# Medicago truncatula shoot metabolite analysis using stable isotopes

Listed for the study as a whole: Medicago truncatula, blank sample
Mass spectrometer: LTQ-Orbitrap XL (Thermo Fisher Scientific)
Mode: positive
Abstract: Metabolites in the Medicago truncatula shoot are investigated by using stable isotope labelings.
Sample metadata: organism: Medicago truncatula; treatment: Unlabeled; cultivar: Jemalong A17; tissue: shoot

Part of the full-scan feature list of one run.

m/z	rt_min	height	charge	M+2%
163.097	17.19	6.2e5	1	-
202.565	17.19	4.4e5	2	-
666.319	17.19	3.0e5	1	-
370.208	17.19	2.7e5	1	-
191.057	17.19	2.7e5	2	-
409.102	17.19	2.7e5	-	-
117.091	17.19	2.3e5	-	-
344.123	17.19	1.9e5	-	-
671.274	17.19	1.7e5	-	-
369.114	17.19	1.7e5	-	-
376.124	17.19	1.4e5	-	-
288.090	17.19	1.2e5	1	-
182.052	17.19	1.1e5	-	-
386.203	17.22	4.8e5	1	-
474.174	17.22	1.5e5	1	-
405.137	17.22	1.3e5	-	-
400.182	17.22	1.1e5	1	-
376.179	17.22	9.7e4	-	-
195.088	17.25	6.4e5	-	-
171.149	17.25	4.3e5	-	-
231.171	17.25	1.8e5	-	-
383.155	17.25	1.4e5	-	-
280.130	17.25	1.2e5	-	-
339.155	17.29	3.4e5	1	-
298.186	17.29	1.1e5	-	-
1073.549	17.29	1.1e5	1	16
379.150	17.32	2.8e5	1	-
424.208	17.32	1.3e5	1	-
665.738	17.32	1.3e5	-	-
665.537	17.32	1.2e5	-	-
378.140	17.32	1.0e5	-	-
401.132	17.32	1.0e5	-	-
445.890	17.36	3.1e5	3	-
554.782	17.36	1.6e5	3	-
668.332	17.36	1.5e5	-	-
554.949	17.36	1.5e5	-	-
377.096	17.39	3.1e5	-	-
372.141	17.39	2.4e5	-	-
411.187	17.39	1.3e5	1	23
339.202	17.39	1.3e5	1	-
